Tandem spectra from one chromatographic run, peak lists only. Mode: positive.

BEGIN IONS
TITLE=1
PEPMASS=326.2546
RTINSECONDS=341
98.9831 84
128.0574 84
144.0426 91
146.0290 101
158.0616 97
159.0693 999
168.0786 124
172.0749 740
173.0786 118
180.0454 81
184.0782 962
185.0789 588
186.0959 145
186.2122 67
190.0316 124
193.0413 64
198.0940 296
200.1101 81
203.0293 111
228.1520 71
237.1055 74
242.1528 64
245.1107 77
254.1559 74
256.1719 67
307.2142 77
309.1837 74
310.3056 84
END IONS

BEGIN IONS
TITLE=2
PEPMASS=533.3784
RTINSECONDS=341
70.0768 47
79.0549 67
83.0891 55
95.0857 95
97.0678 141
107.0818 69
109.1030 80
111.0820 104
135.1179 286
139.1130 52
144.1114 57
153.1286 999
154.1332 179
162.1386 43
163.1472 555
164.1553 120
165.1513 44
171.1376 737
181.1592 802
182.1586 77
199.1713 458
200.1790 76
217.1797 47
299.7081 44
301.3214 43
394.7806 40
531.3779 61
END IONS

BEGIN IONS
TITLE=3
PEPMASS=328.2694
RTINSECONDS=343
119.0886 63
147.0339 68
153.0298 60
158.0537 63
159.0690 397
161.0245 68
172.0780 387
173.0574 73
180.0456 55
183.0688 63
184.0807 159
185.0560 75
186.0895 123
199.0612 70
203.0242 75
203.0969 118
214.0786 73
217.0735 55
227.0655 53
228.1426 48
231.0654 45
238.1473 68
240.1385 53
245.1027 53
256.1314 50
312.2402 60
312.3470 83
326.2498 999
END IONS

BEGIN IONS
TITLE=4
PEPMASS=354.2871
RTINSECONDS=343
123.1147 139
146.0540 173
159.0688 426
172.0770 999
173.0821 139
174.0915 84
184.0792 169
185.0838 249
186.0911 249
198.0866 185
200.1012 84
228.1497 160
229.0388 131
298.2206 126
339.1879 114
352.2645 396
END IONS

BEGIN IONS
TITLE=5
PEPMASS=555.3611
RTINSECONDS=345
146.0846 61
169.0530 74
175.0682 48
187.0572 73
193.1209 41
210.0960 46
211.1304 403
239.1628 293
245.9613 53
287.1196 67
291.1516 53
295.1678 73
321.2697 43
333.1570 48
342.0933 43
357.1891 568
358.1999 121
385.2195 266
386.2181 91
409.1723 57
409.2930 999
410.2896 144
413.2185 51
423.2097 57
478.8937 61
536.3002 73
537.3405 51
553.3702 43
END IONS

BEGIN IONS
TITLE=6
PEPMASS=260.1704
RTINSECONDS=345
126.1172 104
129.0546 65
146.0538 101
147.0682 104
175.0617 999
186.0577 185
188.0699 78
200.1010 72
END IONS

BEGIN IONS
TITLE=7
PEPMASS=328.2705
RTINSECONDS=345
132.0772 269
146.0229 436
147.0337 589
159.0737 999
162.0532 397
172.0856 295
173.0466 448
185.0922 359
187.0659 384
199.0834 308
209.1178 256
221.1112 397
222.1171 269
229.1350 372
242.1574 320
249.1048 397
258.0729 282
263.1093 167
310.9907 359
326.2471 897
326.3740 308
END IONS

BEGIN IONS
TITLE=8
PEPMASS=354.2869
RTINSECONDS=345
132.0772 326
172.0781 999
185.0748 292
198.0953 584
268.1638 213
311.2679 292
323.6620 382
337.2766 225
352.2642 606
END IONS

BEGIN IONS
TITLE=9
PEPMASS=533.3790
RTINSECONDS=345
83.0797 45
97.1023 49
101.0571 45
109.1003 50
115.0746 53
123.1145 44
135.1211 229
139.1554 50
153.1279 710
154.1331 85
163.1484 612
164.1495 56
171.1380 414
172.1460 46
181.1599 999
182.1607 116
199.1689 317
200.1731 86
531.3781 47
END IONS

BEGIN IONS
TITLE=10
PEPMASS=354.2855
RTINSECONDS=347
159.0676 242
162.0533 57
172.0773 323
173.0836 45
184.0791 155
185.0143 51
185.0923 39
186.0909 53
199.0925 51
219.0311 49
228.1328 94
233.1471 39
240.1679 57
282.1888 39
309.1614 45
352.2645 193
354.2807 999
END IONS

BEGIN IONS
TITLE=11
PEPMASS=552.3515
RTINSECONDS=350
111.1125 115
129.0571 95
135.1201 103
153.1305 228
163.1589 83
169.0471 275
177.0137 100
181.1592 213
183.0085 77
185.0231 83
187.0548 195
199.1691 145
200.1785 95
211.1282 500
221.1022 160
239.1702 242
245.1327 100
263.0430 171
284.2006 92
285.2654 112
307.7288 136
318.1361 86
320.1402 83
331.1479 136
357.1888 783
385.2229 500
409.2971 999
503.3162 112
END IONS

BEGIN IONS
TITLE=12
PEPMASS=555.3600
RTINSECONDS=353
146.0616 118
149.0736 92
169.0514 299
171.0435 96
187.0612 166
210.0962 136
211.1297 701
229.1352 88
229.2124 81
239.1614 162
261.1646 96
268.1799 100
269.1880 85
286.2025 85
299.1953 81
303.1056 88
313.0966 103
342.3294 92
357.1906 568
358.1869 166
371.2683 100
385.2074 288
392.2771 96
409.2901 999
411.1971 140
455.1344 136
521.7573 159
537.3640 147
END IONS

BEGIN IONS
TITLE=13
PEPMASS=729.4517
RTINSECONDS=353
163.1425 273
168.0143 209
169.0487 227
183.1636 291
187.0487 218
211.0942 309
239.1572 209
307.1139 200
315.1070 636
316.1077 191
317.2723 209
333.9839 309
360.1637 173
376.3334 254
379.2449 236
383.0529 173
385.2194 136
413.2289 200
420.2295 191
437.3188 999
438.3110 418
531.2731 736
583.3962 381
590.5200 173
667.7101 291
END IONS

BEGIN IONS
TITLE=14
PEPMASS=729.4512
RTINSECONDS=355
121.0722 82
159.0006 95
161.1215 85
169.0445 104
170.0446 107
184.0705 149
187.0635 180
239.1543 149
271.1577 70
315.1030 999
317.1020 85
333.1155 190
333.2038 107
363.1620 92
385.2122 63
386.2338 70
396.2704 95
412.2835 82
425.0123 117
437.3225 626
438.3532 174
475.2882 85
531.2646 183
543.0529 85
583.3881 82
584.3803 224
589.5117 98
707.8080 79
END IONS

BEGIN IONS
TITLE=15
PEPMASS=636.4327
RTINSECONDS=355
95.0843 268
96.0813 90
121.1073 98
147.1111 87
157.0775 105
165.1268 98
184.1483 87
226.1789 116
226.2689 101
239.2403 362
241.2459 101
257.2546 90
260.8556 141
291.0431 83
293.2111 87
307.0468 87
354.2726 127
367.2141 90
380.1832 109
381.1838 87
393.0855 112
484.2796 119
495.4010 999
496.3992 159
526.1929 87
575.2751 101
581.2313 264
633.4496 127
END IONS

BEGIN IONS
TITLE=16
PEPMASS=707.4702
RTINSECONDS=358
81.0682 71
83.0834 75
97.0648 81
111.0540 75
121.1073 94
135.1126 132
153.1290 199
163.1499 999
164.1558 124
171.0633 83
171.1394 96
181.1575 891
182.1595 75
191.1809 140
192.1745 83
199.1694 877
200.1559 67
209.1960 155
210.1979 120
217.1767 151
227.2016 171
239.0973 102
275.1081 146
293.1288 85
349.2636 90
373.1992 67
379.2758 96
392.3025 83
END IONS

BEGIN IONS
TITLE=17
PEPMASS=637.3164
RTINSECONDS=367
133.0757 64
141.0748 73
147.1161 78
163.0125 62
169.0739 59
227.1811 98
239.0535 59
260.9948 53
277.0892 95
281.1359 73
300.1945 145
337.0287 417
338.0389 67
393.0869 582
395.0982 70
413.0742 70
495.4016 53
525.1818 375
526.1954 104
532.8972 64
581.2438 999
582.2441 115
611.9067 90
END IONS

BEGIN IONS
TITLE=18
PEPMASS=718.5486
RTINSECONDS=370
109.1033 100
114.0993 96
123.1221 131
137.1357 115
199.1650 159
206.0786 111
215.0688 92
219.2393 92
238.2265 107
240.2476 147
265.2604 119
266.8928 96
282.3082 100
286.1817 211
307.9865 131
313.2666 115
315.2780 111
316.2181 103
333.2861 96
336.1082 88
339.2826 231
358.4248 88
379.1838 103
379.2831 88
576.4976 159
577.5171 999
578.5334 314
716.5020 100
END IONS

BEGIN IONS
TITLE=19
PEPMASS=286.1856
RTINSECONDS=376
146.0600 272
147.0649 85
154.0646 140
159.0732 102
174.0580 144
174.9168 106
175.0647 544
183.1034 119
184.0880 161
186.0570 999
188.0703 234
189.0856 111
200.0653 93
201.0673 144
202.0900 128
228.8847 98
284.3404 98
END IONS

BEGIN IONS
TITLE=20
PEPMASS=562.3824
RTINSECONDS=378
89.0608 129
93.0688 155
97.0647 95
108.0867 219
124.0854 146
133.0900 121
135.1199 176
144.0763 159
153.1242 99
163.1502 323
164.1555 151
166.0864 181
171.1351 129
181.1593 999
182.1641 90
191.1771 138
199.1734 103
209.1916 189
212.0939 108
227.2089 90
254.9898 90
258.1959 116
267.1211 125
301.1996 95
315.1864 125
405.3752 142
507.2699 99
559.3641 116
END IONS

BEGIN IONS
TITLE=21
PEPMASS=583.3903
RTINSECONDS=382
135.0907 134
163.1672 113
169.0490 101
187.0564 190
199.1380 81
239.1646 570
240.1586 239
241.1771 150
267.1948 77
286.1770 77
287.0773 109
311.2917 65
312.2857 113
341.1636 134
368.3606 73
369.3434 186
375.3209 93
385.2195 648
386.2254 194
411.2109 89
413.2455 295
414.2411 154
437.3233 999
438.3175 65
439.0968 138
479.3417 130
541.2583 85
581.4848 85
END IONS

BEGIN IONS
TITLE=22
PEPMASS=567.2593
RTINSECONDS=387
83.0835 62
97.1026 88
117.0732 69
123.1219 99
135.1202 80
139.1133 85
147.1191 69
149.1361 64
171.1439 92
183.0776 62
187.1536 90
205.1918 64
240.1387 73
241.1473 97
248.1059 66
265.2524 374
266.2577 71
294.0630 999
295.0646 123
311.2982 208
312.2932 175
314.2373 90
328.3123 73
329.3067 76
368.3535 528
369.3539 104
523.2692 64
529.4958 69
END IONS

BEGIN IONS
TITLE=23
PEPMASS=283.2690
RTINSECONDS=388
83.0834 233
95.0843 252
97.1024 271
107.0839 437
109.1230 398
111.1162 388
137.0981 242
146.0579 242
147.0714 291
164.1699 223
175.0600 301
186.0571 970
199.1106 184
202.0898 213
216.0603 242
226.0992 999
227.0943 291
266.1222 194
268.1850 262
END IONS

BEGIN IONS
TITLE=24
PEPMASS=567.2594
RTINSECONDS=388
83.0718 48
84.0798 45
107.0885 44
123.1147 94
137.1354 70
171.1520 41
247.2406 199
265.2525 77
270.1930 41
294.0633 999
295.0639 137
296.0669 52
309.2512 49
311.2901 107
312.2795 53
328.0463 44
328.3076 50
368.3523 386
369.3475 87
394.3631 62
431.2641 43
END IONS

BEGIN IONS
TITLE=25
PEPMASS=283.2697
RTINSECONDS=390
83.0834 540
92.0486 347
93.0689 367
97.0585 316
97.1025 540
100.0833 316
106.0489 306
112.0859 255
119.0919 255
122.1054 234
135.1170 530
145.1003 275
146.0694 530
147.0709 336
149.1359 285
155.0688 265
175.0645 285
180.0798 224
186.0583 622
196.0821 234
198.0917 316
200.0742 387
202.0898 336
226.0996 999
227.0986 245
228.2292 316
239.1346 306
266.1263 306
END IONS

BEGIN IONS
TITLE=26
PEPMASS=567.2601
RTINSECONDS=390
83.0860 143
85.0998 70
95.0843 80
102.0891 101
123.1147 78
129.0910 72
135.1216 70
153.1323 70
163.1483 173
177.1613 72
183.2068 74
193.1832 70
197.1547 91
227.2096 67
247.2438 242
248.2478 84
265.2532 331
266.0777 84
283.2594 112
284.2885 156
286.1811 141
294.0621 999
295.0631 299
296.0818 67
311.3000 259
368.3493 681
369.3600 129
529.5175 89
END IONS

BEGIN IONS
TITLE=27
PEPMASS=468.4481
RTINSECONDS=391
102.0956 84
107.0885 54
161.0245 89
184.1743 73
185.0751 57
294.1834 62
311.2924 114
312.3054 217
316.1041 51
328.3214 127
368.3499 999
369.3579 292
457.0131 68
END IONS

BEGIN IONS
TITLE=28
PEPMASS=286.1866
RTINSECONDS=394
93.0568 40
119.0748 69
146.0583 87
147.0650 82
159.0718 48
162.0589 64
172.0772 67
173.0923 59
174.0550 90
175.0633 266
176.0652 55
184.0775 45
186.0570 818
187.0577 56
188.0690 98
193.0859 45
196.0823 48
198.0889 95
199.0714 42
200.0654 80
201.0740 55
202.0932 51
214.0882 77
230.1208 83
244.1757 61
270.1828 48
284.3035 66
286.1825 999
END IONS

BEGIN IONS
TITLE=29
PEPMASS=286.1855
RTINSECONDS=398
101.0742 60
116.1165 42
146.0585 228
158.0699 46
173.0839 62
174.0557 172
175.0647 579
176.0731 71
186.0585 999
187.0664 42
188.0738 117
189.0769 82
198.1027 117
200.0750 188
201.1216 55
215.0966 57
228.0947 84
229.0970 75
243.9567 75
258.1862 51
284.1578 73
284.3060 60
286.1828 884
END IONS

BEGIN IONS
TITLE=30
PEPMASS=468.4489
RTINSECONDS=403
83.0832 61
84.0446 90
102.0954 95
116.0475 56
128.1150 61
172.1172 200
173.1254 59
184.1654 77
184.9881 69
245.2120 54
311.2963 809
312.2987 187
313.2880 102
328.3144 85
365.2375 49
368.3555 999
369.3547 179
380.1635 56
387.2430 64
451.4081 54
465.2523 67
466.4217 95
468.4480 269
END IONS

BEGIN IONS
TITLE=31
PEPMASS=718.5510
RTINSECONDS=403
95.0842 139
96.0875 64
151.1507 123
156.0803 61
165.1594 59
199.1373 99
205.1182 120
247.2462 61
265.2594 120
282.2904 61
283.2873 59
300.1715 53
308.2874 69
339.2898 64
385.1511 64
385.2511 51
407.1479 64
486.5540 88
575.5026 72
576.4980 69
577.5230 999
578.5256 317
579.5387 77
675.2826 109
716.4821 59
END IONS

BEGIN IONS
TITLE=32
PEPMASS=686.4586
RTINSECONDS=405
159.0974 83
169.1899 76
177.1112 69
188.1141 55
202.1083 45
232.1268 90
246.2320 50
250.1685 45
280.2709 64
287.2001 38
292.1757 71
372.1662 45
391.1929 71
399.2777 52
413.2945 52
427.3028 59
466.2856 71
469.3739 52
485.3473 62
513.3622 102
617.3428 55
686.4497 999
END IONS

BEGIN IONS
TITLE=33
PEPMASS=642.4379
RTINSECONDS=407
89.0610 78
140.1451 53
164.1048 87
177.1119 156
283.2700 63
286.1852 80
288.2556 51
297.3300 58
304.1947 61
311.2889 66
344.3379 75
352.6913 53
353.3141 78
375.2096 53
442.3216 56
514.3735 51
553.3365 46
613.3581 58
632.4959 70
642.4285 999
END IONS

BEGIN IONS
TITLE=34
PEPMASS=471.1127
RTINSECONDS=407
102.0893 157
116.0558 355
128.1442 67
172.1165 951
173.1175 67
184.8933 70
207.2055 86
258.1453 64
286.0444 48
288.0284 99
311.2964 455
312.3045 150
328.3213 166
329.3295 83
368.3542 999
369.3598 45
370.3714 77
403.3254 93
429.3078 128
454.3820 64
468.4470 256
469.4361 205
END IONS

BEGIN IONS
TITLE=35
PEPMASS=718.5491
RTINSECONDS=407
135.1202 77
158.9045 68
163.1509 54
165.1599 80
169.1402 66
240.2375 68
247.2733 68
265.2556 71
266.2523 86
275.1826 106
282.2769 66
290.1417 68
309.2853 68
313.2889 54
314.2148 77
315.1985 54
355.2217 66
421.2369 57
476.8050 86
575.4963 217
576.5038 86
577.5208 999
578.5203 357
579.5188 114
584.2700 86
687.0209 68
714.2510 103
715.4269 77
END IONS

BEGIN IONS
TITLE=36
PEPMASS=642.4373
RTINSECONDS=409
144.0732 139
177.1105 63
273.1661 63
283.2613 46
288.1893 57
290.2172 74
314.2141 51
330.1043 91
331.1707 48
333.1921 70
341.2452 72
350.1932 40
411.3004 55
429.2938 63
442.3207 51
464.3596 57
472.3328 59
488.3560 44
499.3337 59
500.3598 40
513.3712 48
638.5527 44
642.4278 999
END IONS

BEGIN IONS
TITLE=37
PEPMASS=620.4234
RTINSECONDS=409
117.0868 59
125.1457 59
144.0816 105
180.1053 105
221.1398 133
255.2444 57
258.1448 96
260.0326 46
265.1766 55
325.2582 52
360.2120 48
377.2118 65
401.2662 46
456.3318 59
479.2568 48
485.1356 72
497.2848 48
501.3869 68
507.2702 50
538.1177 55
562.0964 55
616.5499 48
617.5195 92
620.4147 999
END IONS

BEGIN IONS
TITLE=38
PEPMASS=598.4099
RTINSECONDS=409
133.0878 144
144.0753 231
157.0295 168
177.1068 144
187.0835 191
230.0334 220
244.1255 150
260.1663 115
271.1891 220
286.1701 115
288.2060 156
289.1973 179
331.1591 191
339.3168 121
374.3204 127
375.2089 110
396.4035 115
413.2029 121
437.2412 115
452.2695 121
455.2567 121
471.3497 185
497.2720 144
521.2769 121
525.3013 127
548.0702 162
596.2922 999
END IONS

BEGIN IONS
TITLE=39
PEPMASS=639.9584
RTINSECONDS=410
85.0998 394
89.0608 999
133.0901 500
166.1000 469
196.1624 288
210.1054 545
233.0790 500
260.1663 484
261.1748 409
265.1662 530
283.1803 469
303.1388 348
311.2999 197
312.7470 515
315.2092 454
344.2899 409
368.3541 379
395.3762 379
435.1644 333
455.3383 303
471.3172 560
495.4102 318
496.2619 424
499.3480 530
597.5009 500
END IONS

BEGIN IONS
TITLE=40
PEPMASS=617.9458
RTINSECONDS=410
144.0808 999
146.0924 611
166.0865 329
242.8524 317
260.1663 400
261.1645 353
282.1622 306
308.2206 247
313.3221 259
333.2038 270
333.7858 353
361.1442 294
377.2242 282
421.2492 517
442.3877 376
557.3913 247
579.3643 306
615.4054 294
END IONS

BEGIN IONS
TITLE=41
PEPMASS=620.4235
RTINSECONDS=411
133.0850 999
135.0015 338
178.1178 613
210.1148 661
260.1562 306
309.9242 564
421.2364 419
429.8754 516
445.3021 387
446.2038 306
458.3086 387
471.3224 483
481.2827 306
551.3135 419
569.3284 306
576.8971 371
577.3412 322
618.1129 387
END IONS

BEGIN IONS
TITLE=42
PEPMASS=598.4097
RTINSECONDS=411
133.0902 275
158.1499 275
161.1216 333
211.0861 376
328.3466 304
339.3170 318
350.3246 492
378.2030 434
396.3847 217
404.0293 275
421.2269 420
427.3021 362
443.3002 318
463.2531 434
487.3286 420
501.3159 434
511.4424 593
515.3564 289
547.8318 376
557.0907 275
588.0811 492
596.2778 999
596.5978 347
END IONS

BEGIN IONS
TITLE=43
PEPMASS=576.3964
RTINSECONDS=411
89.0548 521
177.1069 434
243.1208 478
273.1663 565
347.1554 434
361.1444 608
386.2408 630
407.2259 478
413.2939 456
422.2705 413
445.1816 565
537.3219 999
538.3547 434
548.9962 760
573.3848 369
END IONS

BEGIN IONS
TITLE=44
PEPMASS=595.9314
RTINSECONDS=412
123.1147 540
133.0902 756
170.0946 702
177.1154 702
178.1263 756
199.1016 810
253.3032 540
327.3540 648
463.2617 999
466.2987 513
513.3903 648
END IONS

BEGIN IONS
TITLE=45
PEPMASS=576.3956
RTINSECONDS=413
89.0669 540
115.1432 648
166.0539 621
177.1240 513
199.1468 702
315.2436 999
347.1823 540
350.1937 621
375.1971 756
389.2158 648
403.1972 567
427.3288 594
445.7329 540
451.4572 810
455.3525 621
463.2484 513
465.2810 540
474.7747 810
483.3689 864
484.3784 621
517.3266 540
523.2878 594
530.3102 756
535.3127 567
537.2987 729
540.3387 621
548.7576 621
574.0839 567
END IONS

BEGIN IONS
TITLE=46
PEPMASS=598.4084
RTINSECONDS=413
117.0939 823
147.0804 676
179.1232 735
228.1620 793
231.2146 823
260.1769 764
301.7425 676
311.2950 558
332.8669 999
377.2197 441
379.4564 735
431.1983 793
455.3661 676
479.5227 647
555.8882 940
595.2757 705
596.3055 735
END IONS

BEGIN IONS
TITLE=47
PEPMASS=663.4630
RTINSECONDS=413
147.1113 67
189.1733 42
289.0168 80
307.1069 64
327.0823 52
383.1388 333
384.1422 173
439.2021 497
440.2050 185
441.2170 43
475.6641 44
495.2638 999
496.2684 296
497.2724 82
551.3261 829
552.3257 262
553.3362 40
561.4929 42
607.3956 234
608.3910 91
609.3953 53
END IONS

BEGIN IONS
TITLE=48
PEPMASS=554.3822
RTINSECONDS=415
111.0761 56
144.0811 58
177.1156 31
213.1193 27
226.1350 51
283.1916 45
286.1706 39
299.3557 35
300.3601 44
347.1468 36
463.2485 52
539.9686 36
550.6488 56
551.3213 18
551.6303 142
552.3401 32
552.5221 38
554.3757 999
END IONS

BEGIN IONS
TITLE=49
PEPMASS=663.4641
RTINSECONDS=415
307.0960 57
327.0825 153
363.1705 41
383.1429 327
439.2046 675
440.2020 198
495.2641 999
496.2684 317
497.2660 66
551.3302 774
552.3295 225
553.3332 43
607.3905 307
608.3959 148
609.4016 53
616.9625 40
630.5896 50
END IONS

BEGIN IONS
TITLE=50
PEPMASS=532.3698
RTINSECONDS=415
89.0549 749
153.1246 780
255.2245 593
275.2883 843
305.0958 656
317.3296 905
330.2555 624
377.2124 843
477.2086 593
526.2961 593
529.4424 999
END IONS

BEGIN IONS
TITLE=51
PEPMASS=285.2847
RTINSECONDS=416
147.0727 136
159.0732 267
174.0580 176
175.0665 999
186.0532 789
188.0665 233
200.0672 170
214.0882 278
244.1658 193
END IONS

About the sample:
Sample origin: Pseudomonas aeruginosa
Mass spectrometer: microTOF LC
Sample: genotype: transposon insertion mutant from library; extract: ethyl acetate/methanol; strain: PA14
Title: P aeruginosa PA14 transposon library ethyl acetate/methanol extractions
